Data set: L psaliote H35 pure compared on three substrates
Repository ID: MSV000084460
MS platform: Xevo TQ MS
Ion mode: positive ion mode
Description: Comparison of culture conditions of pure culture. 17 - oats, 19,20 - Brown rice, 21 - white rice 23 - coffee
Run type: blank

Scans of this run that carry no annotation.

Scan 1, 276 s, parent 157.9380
|| mz || RelativeIntensity ||
|| 60.9852 || 412 ||
|| 76.9354 || 259 ||
|| 102.0122 || 999 ||
|| 105.0673 || 350 ||
|| 115.9608 || 260 ||
|| 115.9690 || 166 ||
|| 118.0259 || 250 ||
|| 120.0215 || 449 ||
|| 135.1008 || 315 ||
|| 145.0389 || 529 ||

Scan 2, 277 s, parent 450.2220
|| mz || RelativeIntensity ||
|| 111.0456 || 21 ||
|| 155.0709 || 240 ||
|| 156.0702 || 23 ||
|| 173.0786 || 55 ||
|| 217.1049 || 51 ||
|| 218.1184 || 30 ||
|| 389.1789 || 107 ||
|| 413.2579 || 43 ||
|| 433.2061 || 999 ||
|| 434.2088 || 182 ||
|| 440.7660 || 24 ||

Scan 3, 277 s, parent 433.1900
|| mz || RelativeIntensity ||
|| 83.0489 || 36 ||
|| 111.0454 || 83 ||
|| 113.0576 || 40 ||
|| 127.0755 || 34 ||
|| 155.0695 || 999 ||
|| 156.0725 || 79 ||
|| 173.0823 || 248 ||
|| 174.0853 || 27 ||
|| 217.1080 || 294 ||
|| 334.8274 || 29 ||
|| 345.1526 || 82 ||
|| 351.2082 || 130 ||
|| 352.2113 || 48 ||
|| 353.2217 || 62 ||
|| 377.0107 || 29 ||
|| 389.1814 || 255 ||
|| 390.1811 || 59 ||
|| 393.2970 || 88 ||

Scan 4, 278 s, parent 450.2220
|| mz || RelativeIntensity ||
|| 155.0707 || 271 ||
|| 173.0799 || 86 ||
|| 217.1142 || 25 ||
|| 233.1046 || 40 ||
|| 322.8883 || 32 ||
|| 338.7834 || 26 ||
|| 368.9857 || 22 ||
|| 369.1436 || 37 ||
|| 373.1290 || 23 ||
|| 389.1714 || 113 ||
|| 389.1862 || 29 ||
|| 390.1797 || 21 ||
|| 413.2667 || 49 ||
|| 433.2052 || 999 ||
|| 434.2086 || 209 ||
|| 435.2159 || 42 ||

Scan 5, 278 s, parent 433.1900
|| mz || RelativeIntensity ||
|| 83.0476 || 46 ||
|| 111.0433 || 110 ||
|| 127.0716 || 46 ||
|| 155.0692 || 999 ||
|| 156.0751 || 70 ||
|| 173.0795 || 191 ||
|| 217.1062 || 303 ||
|| 261.1259 || 36 ||
|| 305.2111 || 34 ||
|| 345.1513 || 91 ||
|| 349.1680 || 34 ||
|| 351.2121 || 107 ||
|| 353.2260 || 130 ||
|| 355.2569 || 51 ||
|| 389.1808 || 240 ||
|| 390.1811 || 49 ||
|| 393.2957 || 182 ||
|| 396.2681 || 57 ||

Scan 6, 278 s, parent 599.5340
|| mz || RelativeIntensity ||
|| 81.0685 || 813 ||
|| 93.0710 || 727 ||
|| 107.0855 || 954 ||
|| 123.1156 || 624 ||
|| 263.2384 || 999 ||
|| 402.9688 || 715 ||
|| 432.9687 || 568 ||
|| 446.2141 || 568 ||
|| 451.8042 || 749 ||
|| 453.1696 || 908 ||
|| 487.8610 || 590 ||
|| 494.0829 || 704 ||
|| 497.7059 || 647 ||
|| 501.7794 || 908 ||
|| 507.4538 || 579 ||
|| 515.0949 || 863 ||
|| 552.1405 || 613 ||
|| 560.2981 || 954 ||

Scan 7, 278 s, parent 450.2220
|| mz || RelativeIntensity ||
|| 155.0722 || 452 ||
|| 173.0861 || 127 ||
|| 217.1093 || 217 ||
|| 241.9929 || 65 ||
|| 257.1577 || 122 ||
|| 304.9431 || 87 ||
|| 333.7984 || 64 ||
|| 367.8852 || 80 ||
|| 368.9862 || 74 ||
|| 389.1818 || 390 ||
|| 390.1848 || 79 ||
|| 391.8973 || 77 ||
|| 409.1548 || 73 ||
|| 413.2622 || 131 ||
|| 413.7892 || 75 ||
|| 433.2056 || 999 ||
|| 434.2115 || 273 ||
|| 435.2035 || 116 ||

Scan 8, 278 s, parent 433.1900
|| mz || RelativeIntensity ||
|| 111.0411 || 55 ||
|| 127.0731 || 76 ||
|| 155.0691 || 999 ||
|| 156.0734 || 92 ||
|| 173.0819 || 275 ||
|| 175.0787 || 57 ||
|| 217.1048 || 174 ||
|| 311.1627 || 116 ||
|| 345.1501 || 52 ||
|| 350.2002 || 64 ||
|| 351.2106 || 176 ||
|| 352.2176 || 55 ||
|| 353.2249 || 182 ||
|| 355.2428 || 87 ||
|| 389.1688 || 300 ||
|| 393.2960 || 324 ||
|| 394.2487 || 62 ||
|| 396.2601 || 62 ||

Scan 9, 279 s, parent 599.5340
|| mz || RelativeIntensity ||
|| 95.0916 || 770 ||
|| 109.0970 || 546 ||
|| 119.0894 || 370 ||
|| 121.1016 || 462 ||
|| 210.9807 || 379 ||
|| 245.2153 || 537 ||
|| 247.2415 || 472 ||
|| 333.8055 || 453 ||
|| 410.1496 || 882 ||
|| 422.7355 || 611 ||
|| 452.9886 || 416 ||
|| 465.3910 || 509 ||
|| 468.4030 || 712 ||
|| 482.7665 || 509 ||
|| 527.4839 || 398 ||
|| 527.9048 || 999 ||
|| 544.4821 || 426 ||
|| 558.0453 || 684 ||

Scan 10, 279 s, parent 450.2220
|| mz || RelativeIntensity ||
|| 155.0691 || 436 ||
|| 155.9818 || 146 ||
|| 158.1019 || 144 ||
|| 301.1376 || 146 ||
|| 319.0402 || 170 ||
|| 345.3945 || 188 ||
|| 364.2480 || 179 ||
|| 371.9494 || 161 ||
|| 389.1895 || 158 ||
|| 406.8596 || 197 ||
|| 408.7882 || 248 ||
|| 410.1578 || 209 ||
|| 410.2386 || 154 ||
|| 413.2669 || 798 ||
|| 433.1902 || 331 ||
|| 433.2122 || 999 ||
|| 434.2002 || 329 ||
|| 435.2075 || 218 ||

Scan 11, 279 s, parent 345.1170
|| mz || RelativeIntensity ||
|| 101.0623 || 40 ||
|| 111.0440 || 131 ||
|| 127.0730 || 40 ||
|| 155.0696 || 999 ||
|| 172.8590 || 220 ||
|| 173.0819 || 432 ||
|| 174.8739 || 73 ||
|| 190.8762 || 45 ||
|| 191.8838 || 135 ||
|| 200.0934 || 80 ||
|| 217.1049 || 335 ||
|| 218.8671 || 43 ||
|| 219.8710 || 51 ||
|| 232.8690 || 41 ||
|| 262.8522 || 41 ||
|| 264.1992 || 76 ||
|| 300.1971 || 88 ||
|| 302.0960 || 54 ||

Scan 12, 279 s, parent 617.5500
|| mz || RelativeIntensity ||
|| 149.1345 || 999 ||
|| 184.9516 || 840 ||
|| 203.1942 || 645 ||
|| 337.2721 || 548 ||
|| 347.1323 || 524 ||
|| 373.3253 || 524 ||
|| 373.9412 || 719 ||
|| 387.3575 || 767 ||
|| 426.3450 || 548 ||
|| 471.2028 || 512 ||
|| 499.1544 || 597 ||
|| 510.3155 || 986 ||
|| 514.0867 || 816 ||
|| 519.4014 || 493 ||
|| 540.3607 || 536 ||
|| 551.2217 || 719 ||
|| 564.2817 || 719 ||
|| 599.5132 || 571 ||

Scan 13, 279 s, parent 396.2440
|| mz || RelativeIntensity ||
|| 149.0234 || 557 ||
|| 159.1180 || 563 ||
|| 218.9639 || 835 ||
|| 234.7622 || 569 ||
|| 255.8658 || 726 ||
|| 261.0635 || 519 ||
|| 267.8792 || 519 ||
|| 273.8000 || 506 ||
|| 283.8954 || 534 ||
|| 289.9684 || 898 ||
|| 294.2999 || 961 ||
|| 306.9610 || 531 ||
|| 315.9713 || 619 ||
|| 327.2203 || 607 ||
|| 338.7945 || 885 ||
|| 352.0616 || 544 ||
|| 355.1074 || 999 ||
|| 381.3300 || 519 ||

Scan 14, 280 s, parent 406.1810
|| mz || RelativeIntensity ||
|| 149.0257 || 62 ||
|| 155.0725 || 196 ||
|| 212.1193 || 88 ||
|| 296.0679 || 75 ||
|| 306.8336 || 69 ||
|| 323.1647 || 72 ||
|| 324.7968 || 66 ||
|| 325.1937 || 107 ||
|| 327.2117 || 730 ||
|| 328.2159 || 111 ||
|| 341.0320 || 73 ||
|| 345.2200 || 97 ||
|| 367.0656 || 104 ||
|| 367.2529 || 85 ||
|| 368.0753 || 61 ||
|| 368.2381 || 999 ||
|| 389.1728 || 169 ||
|| 389.1961 || 56 ||

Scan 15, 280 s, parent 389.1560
|| mz || RelativeIntensity ||
|| 111.0478 || 145 ||
|| 112.0487 || 65 ||
|| 155.0696 || 999 ||
|| 170.0013 || 80 ||
|| 173.0785 || 302 ||
|| 217.1080 || 244 ||
|| 245.8403 || 52 ||
|| 253.8792 || 49 ||
|| 261.1282 || 73 ||
|| 265.9636 || 70 ||
|| 274.2016 || 46 ||
|| 276.8857 || 108 ||
|| 288.2365 || 67 ||
|| 289.7900 || 57 ||
|| 291.8287 || 52 ||
|| 306.8347 || 61 ||
|| 333.8247 || 46 ||
|| 345.1532 || 121 ||

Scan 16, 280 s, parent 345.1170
|| mz || RelativeIntensity ||
|| 128.8728 || 95 ||
|| 144.8655 || 127 ||
|| 155.0702 || 999 ||
|| 156.0752 || 84 ||
|| 156.8715 || 116 ||
|| 172.8632 || 759 ||
|| 173.0828 || 532 ||
|| 190.8747 || 200 ||
|| 202.9349 || 173 ||
|| 217.1007 || 280 ||
|| 217.1119 || 645 ||
|| 219.0262 || 90 ||
|| 219.8599 || 368 ||
|| 225.8713 || 90 ||
|| 260.8921 || 185 ||
|| 262.8523 || 181 ||
|| 265.8680 || 182 ||
|| 277.0135 || 125 ||

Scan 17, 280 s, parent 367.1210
|| mz || RelativeIntensity ||
|| 186.0523 || 446 ||
|| 186.9571 || 354 ||
|| 190.9549 || 437 ||
|| 226.8674 || 354 ||
|| 237.0058 || 419 ||
|| 237.0833 || 521 ||
|| 265.8510 || 417 ||
|| 265.9627 || 419 ||
|| 266.8919 || 437 ||
|| 284.8647 || 409 ||
|| 297.0461 || 521 ||
|| 298.9138 || 614 ||
|| 309.1041 || 364 ||
|| 327.0634 || 550 ||
|| 327.0867 || 999 ||
|| 329.1339 || 385 ||
|| 345.8312 || 437 ||
|| 349.0459 || 372 ||

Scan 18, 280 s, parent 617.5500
|| mz || RelativeIntensity ||
|| 111.0423 || 387 ||
|| 247.1734 || 421 ||
|| 254.9923 || 557 ||
|| 261.2207 || 306 ||
|| 275.9951 || 326 ||
|| 284.9187 || 360 ||
|| 339.2858 || 433 ||
|| 340.2907 || 339 ||
|| 381.2567 || 353 ||
|| 414.7120 || 306 ||
|| 418.9817 || 313 ||
|| 455.5474 || 360 ||
|| 516.2576 || 415 ||
|| 528.9987 || 340 ||
|| 543.4767 || 306 ||
|| 569.2728 || 415 ||
|| 578.9795 || 999 ||
|| 599.5036 || 768 ||

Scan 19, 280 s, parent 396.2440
|| mz || RelativeIntensity ||
|| 82.0766 || 834 ||
|| 97.0628 || 750 ||
|| 105.0737 || 999 ||
|| 149.0203 || 636 ||
|| 187.1510 || 912 ||
|| 191.1460 || 537 ||
|| 202.8181 || 625 ||
|| 232.8962 || 712 ||
|| 260.8992 || 612 ||
|| 289.7863 || 562 ||
|| 303.1885 || 649 ||
|| 313.1898 || 587 ||
|| 313.8564 || 575 ||
|| 314.9283 || 625 ||
|| 315.9948 || 562 ||
|| 338.9494 || 600 ||
|| 339.0133 || 687 ||
|| 358.2142 || 549 ||

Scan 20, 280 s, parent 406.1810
|| mz || RelativeIntensity ||
|| 123.1180 || 48 ||
|| 155.0701 || 48 ||
|| 193.0457 || 129 ||
|| 209.7513 || 48 ||
|| 217.1075 || 52 ||
|| 224.1687 || 70 ||
|| 281.2050 || 83 ||
|| 297.1681 || 48 ||
|| 297.8289 || 58 ||
|| 319.8997 || 59 ||
|| 320.8770 || 68 ||
|| 325.2118 || 56 ||
|| 327.2091 || 718 ||
|| 328.2011 || 52 ||
|| 345.2023 || 124 ||
|| 367.0659 || 68 ||
|| 368.2387 || 999 ||
|| 368.2715 || 50 ||

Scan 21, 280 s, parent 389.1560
|| mz || RelativeIntensity ||
|| 155.0705 || 999 ||
|| 173.0804 || 494 ||
|| 215.9563 || 195 ||
|| 217.1058 || 274 ||
|| 237.1087 || 133 ||
|| 255.8888 || 77 ||
|| 261.3138 || 74 ||
|| 264.9900 || 74 ||
|| 265.0733 || 114 ||
|| 305.8358 || 250 ||
|| 308.9818 || 93 ||
|| 342.2062 || 88 ||
|| 346.0520 || 71 ||
|| 349.0362 || 88 ||
|| 349.1199 || 141 ||
|| 350.1844 || 73 ||
|| 350.8766 || 87 ||
|| 357.2235 || 116 ||

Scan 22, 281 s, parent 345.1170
|| mz || RelativeIntensity ||
|| 128.8691 || 128 ||
|| 155.0663 || 253 ||
|| 162.8788 || 88 ||
|| 172.8616 || 999 ||
|| 173.0741 || 130 ||
|| 173.0846 || 106 ||
|| 173.8718 || 319 ||
|| 174.8779 || 285 ||
|| 191.8804 || 84 ||
|| 203.8750 || 83 ||
|| 219.8552 || 141 ||
|| 239.8838 || 72 ||
|| 245.0806 || 127 ||
|| 251.0410 || 83 ||
|| 251.9546 || 77 ||
|| 262.8573 || 134 ||
|| 265.8486 || 86 ||
|| 277.9206 || 79 ||

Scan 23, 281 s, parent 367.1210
|| mz || RelativeIntensity ||
|| 176.9301 || 211 ||
|| 226.8714 || 196 ||
|| 240.8864 || 201 ||
|| 242.7918 || 235 ||
|| 244.7886 || 999 ||
|| 258.9755 || 311 ||
|| 262.8058 || 201 ||
|| 268.8820 || 181 ||
|| 268.8946 || 200 ||
|| 287.8468 || 173 ||
|| 305.0661 || 196 ||
|| 307.1527 || 421 ||
|| 309.1040 || 196 ||
|| 323.0612 || 209 ||
|| 325.1617 || 191 ||
|| 326.1780 || 158 ||
|| 327.0638 || 182 ||
|| 327.0790 || 182 ||

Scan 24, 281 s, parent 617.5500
|| mz || RelativeIntensity ||
|| 336.2645 || 414 ||
|| 339.2966 || 585 ||
|| 402.4347 || 630 ||
|| 434.9273 || 558 ||
|| 447.1271 || 522 ||
|| 450.7465 || 549 ||
|| 454.7492 || 477 ||
|| 462.7762 || 423 ||
|| 472.9416 || 639 ||
|| 487.8734 || 540 ||
|| 493.9429 || 504 ||
|| 497.7459 || 999 ||
|| 524.7977 || 729 ||
|| 535.8412 || 891 ||
|| 540.0662 || 468 ||
|| 547.2466 || 414 ||
|| 601.5092 || 657 ||
|| 614.2629 || 702 ||

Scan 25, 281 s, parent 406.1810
|| mz || RelativeIntensity ||
|| 193.0516 || 87 ||
|| 255.1334 || 57 ||
|| 281.0994 || 58 ||
|| 281.2039 || 56 ||
|| 319.0750 || 64 ||
|| 319.1900 || 77 ||
|| 323.2149 || 64 ||
|| 325.1883 || 82 ||
|| 327.2156 || 784 ||
|| 328.2182 || 65 ||
|| 335.1646 || 53 ||
|| 345.2177 || 149 ||
|| 365.1841 || 82 ||
|| 367.0655 || 90 ||
|| 367.2072 || 78 ||
|| 368.2382 || 999 ||
|| 369.2396 || 160 ||
|| 389.1814 || 79 ||

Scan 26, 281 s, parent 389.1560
|| mz || RelativeIntensity ||
|| 101.0574 || 143 ||
|| 155.0682 || 999 ||
|| 156.0706 || 131 ||
|| 173.0807 || 400 ||
|| 217.1020 || 252 ||
|| 261.2359 || 138 ||
|| 265.0732 || 155 ||
|| 274.8841 || 228 ||
|| 276.8762 || 214 ||
|| 288.8242 || 222 ||
|| 293.0230 || 369 ||
|| 304.9917 || 149 ||
|| 319.1825 || 120 ||
|| 320.1457 || 146 ||
|| 326.2254 || 120 ||
|| 342.0136 || 205 ||
|| 345.1530 || 173 ||
|| 350.8822 || 177 ||

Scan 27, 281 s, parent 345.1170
|| mz || RelativeIntensity ||
|| 128.8708 || 184 ||
|| 133.9279 || 254 ||
|| 155.0702 || 121 ||
|| 172.8556 || 999 ||
|| 174.8713 || 138 ||
|| 174.8815 || 355 ||
|| 193.9725 || 213 ||
|| 217.1146 || 259 ||
|| 217.8664 || 147 ||
|| 219.8595 || 340 ||
|| 220.8548 || 153 ||
|| 232.9245 || 228 ||
|| 240.9113 || 141 ||
|| 250.0123 || 153 ||
|| 262.8610 || 240 ||
|| 265.8651 || 164 ||
|| 307.3707 || 176 ||
|| 308.0082 || 174 ||

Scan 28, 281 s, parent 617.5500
|| mz || RelativeIntensity ||
|| 175.9322 || 315 ||
|| 351.1721 || 295 ||
|| 363.2837 || 999 ||
|| 389.7825 || 550 ||
|| 425.3662 || 718 ||
|| 432.7652 || 282 ||
|| 453.4765 || 496 ||
|| 458.3787 || 335 ||
|| 458.4500 || 845 ||
|| 491.7067 || 281 ||
|| 491.7288 || 276 ||
|| 540.8126 || 617 ||
|| 543.4802 || 288 ||
|| 561.2539 || 543 ||
|| 572.7550 || 261 ||
|| 599.4899 || 621 ||
|| 599.5161 || 415 ||
|| 600.4915 || 460 ||

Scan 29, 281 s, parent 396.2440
|| mz || RelativeIntensity ||
|| 109.0652 || 403 ||
|| 149.0253 || 999 ||
|| 177.9607 || 433 ||
|| 191.0053 || 210 ||
|| 196.9860 || 348 ||
|| 235.1707 || 186 ||
|| 237.0658 || 178 ||
|| 265.0681 || 434 ||
|| 297.0523 || 341 ||
|| 300.8675 || 210 ||
|| 302.8141 || 206 ||
|| 309.0963 || 628 ||
|| 313.0735 || 352 ||
|| 317.9456 || 344 ||
|| 323.0654 || 210 ||
|| 331.8482 || 186 ||
|| 349.0581 || 300 ||
|| 381.3564 || 417 ||

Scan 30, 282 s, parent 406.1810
|| mz || RelativeIntensity ||
|| 243.1203 || 65 ||
|| 264.9150 || 72 ||
|| 269.1347 || 76 ||
|| 275.8989 || 58 ||
|| 281.2039 || 66 ||
|| 281.2229 || 63 ||
|| 283.3324 || 99 ||
|| 297.0502 || 53 ||
|| 304.9349 || 49 ||
|| 307.9900 || 55 ||
|| 320.1258 || 228 ||
|| 325.1967 || 140 ||
|| 327.2125 || 803 ||
|| 341.0787 || 78 ||
|| 345.2140 || 79 ||
|| 368.2369 || 999 ||
|| 369.2239 || 127 ||
|| 390.2518 || 107 ||
